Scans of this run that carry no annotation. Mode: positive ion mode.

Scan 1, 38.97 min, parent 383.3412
163.214[12%]
205.211[8%]
231.279[7%]
247.287[5%]
253.229[6%]
281.299[12%]
285.340[7%]
295.336[8%]
299.256[7%]
301.300[12%]
309.317[9%]
323.297[16%]
327.260[13%]
341.409[22%]
347.277[12%]
364.419[11%]
365.376[100%]
366.390[7%]

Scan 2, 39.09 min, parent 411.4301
123.049[7%]
217.015[92%]
269.085[8%]
277.240[6%]
326.261[11%]
329.203[9%]
333.294[6%]
335.233[6%]
337.190[6%]
345.307[9%]
351.286[34%]
352.168[6%]
355.267[10%]
369.278[17%]
375.354[21%]
393.295[100%]
394.386[22%]
402.206[8%]

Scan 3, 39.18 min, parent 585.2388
211.198[43%]
340.005[25%]
445.368[4%]
472.537[6%]
566.560[10%]
567.635[26%]
568.253[100%]

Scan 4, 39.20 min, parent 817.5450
283.116[7%]
381.370[12%]
457.340[6%]
459.399[49%]
461.349[6%]
479.265[100%]
481.356[20%]
507.386[11%]
576.406[14%]
632.518[34%]
687.608[6%]
688.521[81%]
732.275[11%]
743.578[6%]
744.542[43%]
758.518[8%]
799.704[29%]
800.636[28%]

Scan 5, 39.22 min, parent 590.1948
133.116[4%]
240.035[13%]
447.449[5%]
449.321[5%]
489.531[7%]
503.265[6%]
505.251[9%]
514.448[4%]
530.552[9%]
531.692[11%]
544.583[9%]
546.322[4%]
553.840[11%]
554.722[6%]
559.833[5%]
571.626[37%]
572.571[47%]
573.453[100%]

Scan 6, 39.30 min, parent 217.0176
115.029[9%]
123.050[5%]
128.975[4%]
133.173[4%]
146.082[4%]
155.067[23%]
155.999[8%]
157.082[100%]
157.973[17%]
161.121[5%]
173.025[29%]
175.088[3%]
189.202[15%]
198.227[10%]
199.134[28%]

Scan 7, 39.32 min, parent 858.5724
184.083[28%]
523.306[14%]
659.798[36%]
673.651[85%]
740.524[14%]
771.638[100%]
773.080[22%]
773.687[42%]
774.372[21%]
784.420[22%]
798.580[20%]
799.405[31%]
800.724[45%]
801.326[36%]
815.225[24%]
840.072[17%]
840.729[74%]
841.732[16%]

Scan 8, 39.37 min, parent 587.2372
211.105[19%]
212.168[7%]
213.224[6%]
342.012[15%]
393.342[4%]
473.509[3%]
474.547[14%]
475.448[6%]
502.449[3%]
527.335[16%]
528.363[4%]
529.428[5%]
568.101[6%]
568.962[18%]
570.038[100%]

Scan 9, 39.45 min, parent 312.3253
97.101[6%]
123.150[5%]
191.941[6%]
226.757[25%]
229.034[5%]
238.205[7%]
242.210[7%]
252.180[14%]
253.234[11%]
254.243[6%]
256.278[7%]
257.193[6%]
266.228[8%]
268.176[9%]
276.245[22%]
284.289[7%]
294.180[100%]
295.306[31%]

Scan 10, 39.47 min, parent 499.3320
387.208[15%]
443.271[100%]
499.334[14%]

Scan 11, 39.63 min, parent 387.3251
173.046[11%]
201.068[100%]
201.912[4%]
219.115[6%]
331.211[10%]
352.374[12%]
369.354[16%]
370.327[10%]

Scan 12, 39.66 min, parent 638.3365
124.841[4%]
128.954[7%]
147.118[6%]
239.045[7%]
337.025[46%]
338.027[21%]
365.859[4%]
393.087[36%]
394.090[37%]
409.092[4%]
409.122[4%]
469.113[5%]
470.118[14%]
470.318[4%]
525.178[20%]
526.184[72%]
581.241[8%]
582.246[100%]

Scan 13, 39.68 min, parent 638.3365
525.461[3%]
581.426[18%]
582.288[100%]
620.614[9%]
621.514[9%]

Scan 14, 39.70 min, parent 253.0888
59.077[26%]
85.114[5%]
95.106[7%]
123.080[6%]
137.110[7%]
151.110[6%]
165.191[7%]
169.071[9%]
177.112[6%]
179.130[6%]
193.103[48%]
195.015[65%]
196.173[17%]
207.154[10%]
210.970[67%]
217.176[11%]
235.161[100%]
236.186[16%]

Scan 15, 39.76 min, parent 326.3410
156.171[3%]
183.213[4%]
194.182[4%]
208.141[5%]
212.219[7%]
226.261[4%]
237.198[4%]
238.261[4%]
251.114[18%]
267.294[4%]
268.269[5%]
270.260[6%]
284.221[17%]
308.311[100%]
309.277[12%]

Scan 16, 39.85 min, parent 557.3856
371.368[14%]
455.435[9%]
459.454[11%]
472.223[25%]
473.336[14%]
480.784[8%]
485.824[12%]
497.451[31%]
499.465[22%]
500.305[10%]
501.496[13%]
513.392[18%]
522.560[11%]
523.630[9%]
530.721[10%]
538.617[32%]
539.587[100%]
540.463[64%]

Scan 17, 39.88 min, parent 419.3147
71.051[9%]
85.070[24%]
127.045[68%]
141.133[3%]
148.945[34%]
275.101[100%]
289.146[3%]
293.172[47%]
401.366[3%]

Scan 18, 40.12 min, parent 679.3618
184.004[19%]
309.303[10%]
485.444[10%]
576.654[16%]
594.260[14%]
595.616[11%]
603.446[12%]
605.523[10%]
616.649[13%]
619.691[15%]
621.461[22%]
623.521[27%]
635.695[10%]
636.751[12%]
660.736[25%]
661.699[100%]
662.570[43%]
668.162[12%]

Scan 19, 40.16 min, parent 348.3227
137.156[12%]
150.989[10%]
151.896[9%]
175.157[11%]
204.855[16%]
219.068[15%]
222.103[9%]
239.002[11%]
247.098[20%]
281.334[12%]
288.160[17%]
290.008[10%]
302.204[23%]
305.752[12%]
313.222[8%]
330.373[88%]
331.228[40%]
348.322[100%]

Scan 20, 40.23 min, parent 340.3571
209.069[3%]
265.288[3%]
268.283[13%]
280.233[7%]
284.351[100%]
285.307[13%]
286.359[57%]
298.205[4%]
322.398[24%]
323.344[10%]

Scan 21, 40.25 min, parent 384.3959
103.104[24%]
175.149[28%]
196.177[4%]
238.176[5%]
241.196[6%]
255.275[11%]
271.322[9%]
273.963[4%]
297.320[4%]
299.169[5%]
300.336[7%]
324.318[13%]
325.388[7%]
326.326[10%]
327.192[5%]
349.352[7%]
366.406[100%]
367.376[56%]

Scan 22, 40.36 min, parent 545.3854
351.266[7%]
355.342[8%]
412.273[8%]
447.410[7%]
451.134[11%]
457.359[7%]
460.511[13%]
463.389[14%]
484.474[10%]
485.346[29%]
487.580[21%]
488.447[8%]
501.470[26%]
502.438[25%]
518.991[8%]
526.595[30%]
527.573[100%]
528.586[29%]

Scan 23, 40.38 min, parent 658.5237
138.013[4%]
475.459[47%]
546.480[100%]
630.613[11%]
641.551[3%]

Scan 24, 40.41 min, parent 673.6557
99.947[3%]
104.106[6%]
184.073[60%]
230.257[4%]
243.976[4%]
298.995[4%]
301.140[4%]
348.324[100%]
359.052[4%]
414.068[4%]
529.363[16%]
547.614[4%]
556.382[9%]
561.277[5%]
588.423[5%]

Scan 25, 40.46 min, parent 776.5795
183.966[100%]
577.562[7%]
591.588[15%]
614.629[5%]
758.591[55%]

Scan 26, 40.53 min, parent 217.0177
110.961[8%]
114.123[3%]
115.048[7%]
121.026[3%]
155.020[38%]
156.959[100%]
158.009[11%]
173.110[38%]
175.042[9%]
175.917[7%]
199.109[62%]
200.092[4%]

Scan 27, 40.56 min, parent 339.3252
95.085[54%]
97.101[34%]
109.101[42%]
111.117[20%]
121.101[5%]
123.117[27%]
125.133[5%]
135.117[5%]
137.133[15%]
149.133[6%]
151.148[7%]
165.164[4%]
247.242[4%]
249.258[9%]
265.254[5%]
267.269[35%]
285.279[72%]
339.324[100%]

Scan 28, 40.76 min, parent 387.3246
172.976[10%]
201.063[100%]
217.141[5%]
219.031[6%]
243.126[5%]
369.187[22%]

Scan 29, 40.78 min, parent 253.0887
59.063[18%]
123.092[11%]
138.140[7%]
147.175[5%]
151.101[10%]
155.109[4%]
169.000[12%]
175.027[7%]
178.146[6%]
193.020[38%]
195.062[73%]
197.215[7%]
209.211[4%]
211.097[55%]
217.221[13%]
225.247[10%]
235.218[100%]
236.191[25%]

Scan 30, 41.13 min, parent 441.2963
283.200[5%]
287.248[7%]
301.187[8%]
315.165[100%]
325.298[5%]
329.296[5%]
353.242[6%]
356.019[7%]
357.201[5%]
367.436[5%]
381.089[7%]
383.233[5%]
395.352[7%]
397.351[6%]
405.474[14%]
422.757[8%]
423.379[48%]
424.331[15%]

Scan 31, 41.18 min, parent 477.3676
291.329[4%]
389.386[5%]
395.277[4%]
407.106[6%]
417.342[9%]
418.293[5%]
419.379[18%]
421.430[4%]
432.484[6%]
433.462[4%]
435.507[3%]
441.430[4%]
445.486[6%]
458.705[7%]
459.435[100%]
460.421[33%]
461.391[4%]

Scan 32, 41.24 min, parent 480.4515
151.138[7%]
339.398[9%]
348.228[5%]
379.154[7%]
395.120[6%]
395.922[9%]
406.432[8%]
407.675[8%]
421.143[7%]
422.267[15%]
434.378[9%]
435.478[11%]
436.462[6%]
444.320[10%]
445.404[11%]
448.216[5%]
462.465[100%]
463.409[57%]

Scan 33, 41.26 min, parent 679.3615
162.014[9%]
270.903[8%]
407.304[10%]
492.972[9%]
495.376[8%]
537.386[10%]
594.530[69%]
618.722[9%]
619.589[18%]
621.493[25%]
622.755[10%]
623.526[37%]
634.774[22%]
635.583[16%]
643.611[13%]
660.707[27%]
661.534[100%]
662.581[97%]

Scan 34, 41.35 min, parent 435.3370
85.012[37%]
86.036[16%]
126.995[45%]
128.050[40%]
141.028[36%]
142.140[35%]
150.015[18%]
276.208[20%]
277.181[28%]
290.085[18%]
291.204[29%]
294.147[26%]
295.206[45%]
309.212[22%]
377.374[42%]
399.474[18%]
417.392[100%]
418.339[35%]

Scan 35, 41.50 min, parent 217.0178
89.006[8%]
129.161[8%]
133.083[7%]
135.154[4%]
155.128[28%]
157.056[100%]
158.112[4%]
173.137[43%]
175.076[7%]
176.019[8%]
198.142[3%]
199.051[67%]

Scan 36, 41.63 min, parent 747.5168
125.000[4%]
184.073[100%]
185.078[13%]
463.220[7%]
649.509[4%]

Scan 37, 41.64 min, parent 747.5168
184.066[100%]
185.120[23%]
311.334[46%]
339.332[57%]
364.428[33%]
365.285[40%]
383.334[13%]
384.363[24%]
463.303[40%]
464.371[15%]
606.638[47%]
623.870[17%]
649.668[46%]
662.709[13%]
689.482[19%]
711.544[20%]
729.677[88%]
730.687[15%]

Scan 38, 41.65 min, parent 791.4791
124.937[11%]
142.948[7%]
176.992[8%]
184.073[12%]
198.974[4%]
311.258[1%]
435.188[26%]
453.199[33%]
463.220[25%]
481.230[30%]
509.223[4%]
537.257[3%]
791.480[100%]

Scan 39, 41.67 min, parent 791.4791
433.431[3%]
435.190[77%]
436.217[18%]
453.203[15%]
463.228[90%]
464.192[16%]
481.261[12%]
605.640[10%]
606.604[100%]
773.507[13%]
774.567[4%]

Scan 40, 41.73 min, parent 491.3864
193.230[4%]
221.100[4%]
263.202[4%]
337.299[6%]
371.306[4%]
375.412[4%]
407.125[4%]
417.484[8%]
429.515[6%]
431.451[12%]
433.387[12%]
447.548[7%]
449.427[7%]
455.289[10%]
472.821[8%]
473.526[100%]
474.480[10%]
483.140[9%]

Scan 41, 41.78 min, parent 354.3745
102.985[100%]
175.054[49%]
284.317[19%]
294.259[7%]
295.312[6%]
309.075[3%]
312.230[4%]
322.373[3%]
326.316[4%]
336.244[27%]
337.308[33%]

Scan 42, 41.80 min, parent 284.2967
137.120[3%]
164.062[4%]
242.212[3%]
249.272[56%]
266.262[36%]
267.268[100%]

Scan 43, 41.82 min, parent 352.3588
97.051[4%]
142.095[4%]
149.071[3%]
170.156[4%]
184.167[4%]
198.188[8%]
212.239[6%]
226.263[4%]
240.268[7%]
254.259[9%]
268.259[10%]
282.350[8%]
317.329[48%]
334.310[15%]
335.370[100%]

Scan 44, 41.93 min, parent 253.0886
109.057[8%]
137.127[9%]
138.184[11%]
161.144[4%]
169.056[5%]
171.108[4%]
178.205[6%]
179.200[12%]
181.163[4%]
193.144[25%]
195.072[72%]
196.186[12%]
197.149[5%]
209.159[5%]
211.055[50%]
217.243[24%]
235.189[100%]
236.280[18%]

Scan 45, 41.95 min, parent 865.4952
463.200[49%]
464.200[7%]
481.293[4%]
509.208[100%]
510.189[17%]
527.230[6%]
847.496[5%]

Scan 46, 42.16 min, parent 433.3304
85.025[60%]
99.012[26%]
127.028[83%]
141.064[93%]
148.926[19%]
166.950[4%]
274.061[5%]
275.121[90%]
289.118[100%]
293.107[35%]
307.261[37%]
415.415[5%]

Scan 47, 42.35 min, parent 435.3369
85.002[31%]
86.024[12%]
99.015[17%]
127.027[34%]
128.022[20%]
141.061[34%]
142.056[30%]
275.091[19%]
276.114[29%]
277.140[26%]
289.013[14%]
290.113[24%]
291.135[39%]
295.181[14%]
309.200[12%]
375.370[11%]
377.358[24%]
417.421[100%]

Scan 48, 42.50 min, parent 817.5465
184.092[8%]
415.436[8%]
433.250[100%]
437.308[9%]
459.940[5%]
487.352[14%]
501.848[5%]
505.265[42%]
575.733[5%]
576.433[18%]
632.631[26%]
645.689[12%]
688.527[9%]
758.960[5%]
772.725[17%]
774.694[8%]
799.544[59%]
800.757[14%]

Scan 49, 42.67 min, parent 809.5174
106.143[4%]
109.102[5%]
134.879[4%]
139.823[5%]
146.982[6%]
167.980[7%]
184.073[100%]
185.077[14%]
233.239[4%]
340.304[4%]
372.154[6%]
590.320[12%]
591.316[8%]
662.428[4%]
669.647[4%]
678.206[5%]
746.569[4%]
783.305[4%]

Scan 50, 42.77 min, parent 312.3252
81.098[16%]
95.070[9%]
111.112[12%]
137.009[12%]
164.091[9%]
183.066[9%]
194.085[11%]
220.232[14%]
238.301[30%]
239.255[21%]
252.279[31%]
255.143[13%]
269.223[9%]
270.153[30%]
276.267[13%]
277.253[16%]
294.196[100%]
295.168[40%]

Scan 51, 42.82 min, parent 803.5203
111.117[3%]
121.102[4%]
133.123[3%]
155.011[7%]
184.073[58%]
255.949[3%]
293.225[10%]
311.239[16%]
321.004[3%]
339.290[100%]
367.262[4%]
385.274[19%]
587.978[3%]
602.648[3%]
658.204[3%]
676.667[3%]
793.154[5%]

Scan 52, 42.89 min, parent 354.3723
102.119[4%]
103.004[100%]
121.068[3%]
175.177[34%]
266.989[4%]
285.094[3%]
322.364[3%]
335.392[7%]
336.356[33%]
337.268[32%]

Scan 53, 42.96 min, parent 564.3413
219.109[11%]
260.123[15%]
346.165[100%]
545.589[4%]
546.545[7%]
547.372[10%]

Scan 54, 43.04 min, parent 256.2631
88.057[18%]
102.087[12%]
123.006[5%]
130.121[10%]
138.084[6%]
141.094[7%]
172.127[10%]
178.219[8%]
184.073[7%]
196.065[7%]
196.894[7%]
200.226[5%]
210.148[13%]
214.175[33%]
220.279[39%]
221.267[28%]
238.184[70%]
239.264[100%]

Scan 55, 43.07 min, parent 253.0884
59.087[29%]
123.111[12%]
137.063[5%]
151.074[4%]
168.975[6%]
177.093[4%]
178.135[6%]
183.088[5%]
192.957[41%]
194.960[71%]
196.248[19%]
197.139[6%]
209.258[4%]
210.960[51%]
217.218[12%]
225.230[7%]
235.220[100%]
236.207[23%]

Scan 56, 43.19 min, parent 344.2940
106.063[6%]
152.029[5%]
198.098[4%]
232.253[6%]
254.293[48%]
260.160[3%]
286.232[5%]
288.101[3%]
309.293[4%]
326.287[26%]
327.212[38%]
329.326[100%]
330.342[25%]

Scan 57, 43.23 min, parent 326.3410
110.927[14%]
135.005[9%]
157.041[9%]
183.032[14%]
238.167[11%]
251.074[64%]
263.263[9%]
266.144[24%]
267.118[39%]
268.309[13%]
280.325[9%]
282.251[9%]
283.090[11%]
284.220[14%]
291.115[10%]
308.226[100%]
309.271[66%]
317.319[10%]

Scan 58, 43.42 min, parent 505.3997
93.962[39%]
109.101[48%]
120.967[91%]
123.117[96%]
137.086[42%]
195.003[100%]
220.049[41%]
285.179[42%]
300.314[45%]
360.726[45%]
376.309[45%]
385.274[90%]
414.301[43%]
425.254[55%]
487.228[55%]
487.385[58%]

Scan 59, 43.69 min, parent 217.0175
111.057[4%]
115.033[10%]
155.053[42%]
157.110[100%]
157.881[11%]
159.998[3%]
161.095[5%]
173.125[33%]
175.189[14%]
176.052[18%]
199.122[52%]

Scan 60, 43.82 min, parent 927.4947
286.987[100%]
663.624[13%]
671.368[4%]
842.710[8%]
909.800[3%]

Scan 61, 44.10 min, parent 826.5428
184.035[21%]
256.298[23%]
470.229[7%]
533.860[10%]
546.585[12%]
619.644[10%]
627.597[100%]
641.626[14%]
725.456[18%]
739.607[10%]
741.774[14%]
752.560[9%]
767.702[38%]
768.633[12%]
783.168[13%]
790.751[8%]
807.042[13%]
808.735[77%]

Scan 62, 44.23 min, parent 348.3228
128.938[6%]
151.195[8%]
179.222[8%]
189.982[5%]
212.144[6%]
215.162[8%]
217.000[11%]
229.152[6%]
236.150[30%]
288.254[17%]
293.232[6%]
305.075[8%]
306.127[29%]
312.333[7%]
330.267[100%]
331.247[24%]
332.940[6%]
340.255[7%]

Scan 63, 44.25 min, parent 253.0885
59.079[39%]
113.052[6%]
137.111[7%]
138.024[7%]
168.998[6%]
177.087[7%]
179.067[8%]
193.110[45%]
194.981[99%]
196.138[23%]
207.126[10%]
209.247[8%]
210.259[7%]
210.992[58%]
217.212[19%]
234.128[8%]
235.153[100%]
236.175[17%]

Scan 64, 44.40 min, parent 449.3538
83.082[10%]
85.019[38%]
86.123[16%]
99.096[20%]
141.048[50%]
142.061[48%]
149.983[12%]
167.049[12%]
289.137[12%]
290.165[35%]
291.206[37%]
307.129[24%]
308.172[75%]
309.265[100%]
389.206[10%]
391.415[14%]
431.437[73%]
432.498[10%]

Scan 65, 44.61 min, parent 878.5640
286.924[100%]
469.455[5%]
536.597[4%]
575.288[5%]
577.569[5%]
579.676[9%]
605.617[4%]
623.362[6%]
635.576[5%]
679.070[5%]
780.704[5%]
791.621[4%]
793.603[6%]
818.724[5%]
819.986[12%]
842.741[4%]
860.816[44%]
861.771[7%]

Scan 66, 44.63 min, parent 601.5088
269.257[5%]
270.224[6%]
271.270[4%]
313.357[56%]
314.327[100%]
315.312[62%]
583.601[8%]
584.590[5%]

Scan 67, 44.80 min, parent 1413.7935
696.315[17%]
697.350[19%]
900.751[8%]
901.733[21%]
902.719[10%]
1047.814[10%]
1250.929[8%]
1265.877[10%]
1266.868[100%]
1267.847[53%]
1268.811[18%]

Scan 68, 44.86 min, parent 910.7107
291.181[15%]
549.474[16%]
574.261[13%]
639.633[19%]
650.736[100%]
689.708[12%]
700.542[46%]
701.821[14%]
711.728[25%]
716.902[14%]
738.340[12%]
821.848[13%]
824.495[14%]
825.685[11%]
826.680[26%]
892.508[28%]
893.409[52%]
894.750[11%]

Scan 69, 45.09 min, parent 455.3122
155.095[5%]
170.798[4%]
213.211[5%]
239.287[5%]
299.302[7%]
315.146[14%]
329.193[21%]
349.143[4%]
355.925[5%]
395.338[17%]
399.050[8%]
409.430[4%]
413.371[7%]
419.351[14%]
420.295[5%]
436.475[38%]
437.370[100%]
438.389[32%]

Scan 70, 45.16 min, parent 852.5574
184.014[31%]
406.477[43%]
509.247[12%]
570.393[10%]
579.521[12%]
634.569[9%]
653.503[34%]
667.706[16%]
700.573[24%]
701.631[20%]
765.500[77%]
766.570[10%]
767.412[9%]
792.593[16%]
793.823[25%]
810.469[10%]
834.659[100%]
835.696[10%]

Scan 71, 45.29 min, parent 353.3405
95.085[14%]
97.101[10%]
109.101[12%]
111.117[7%]
123.117[7%]
135.117[3%]
137.133[5%]
281.284[10%]
299.295[91%]
353.339[100%]

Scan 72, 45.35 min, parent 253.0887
58.995[31%]
109.124[5%]
110.121[3%]
123.163[4%]
137.071[5%]
151.096[7%]
155.201[4%]
165.194[5%]
169.092[10%]
177.163[3%]
178.173[3%]
193.083[41%]
195.041[83%]
196.087[21%]
207.185[4%]
210.943[44%]
235.198[100%]
236.167[15%]

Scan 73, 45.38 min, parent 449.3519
85.110[50%]
86.031[22%]
99.066[42%]
100.047[19%]
141.076[97%]
142.088[100%]
143.081[19%]
149.015[14%]
149.971[11%]
150.998[7%]
289.267[26%]
290.187[89%]
291.194[97%]
307.175[22%]
308.174[65%]
309.198[64%]
430.416[10%]
431.430[46%]

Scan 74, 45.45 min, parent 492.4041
447.361[100%]
474.528[13%]
475.462[6%]

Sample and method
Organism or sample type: Homo sapiens
Mass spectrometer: LTQ Orbitrap Velos
Study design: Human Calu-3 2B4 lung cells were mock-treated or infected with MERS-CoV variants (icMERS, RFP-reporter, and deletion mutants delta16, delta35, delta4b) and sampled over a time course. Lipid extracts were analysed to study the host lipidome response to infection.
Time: 12 hours
Method: lipidomics, positive mode
Material: Calu-3 2B4 cells
Treatment: MERS-CoV delta16 mutant infection
Dataset: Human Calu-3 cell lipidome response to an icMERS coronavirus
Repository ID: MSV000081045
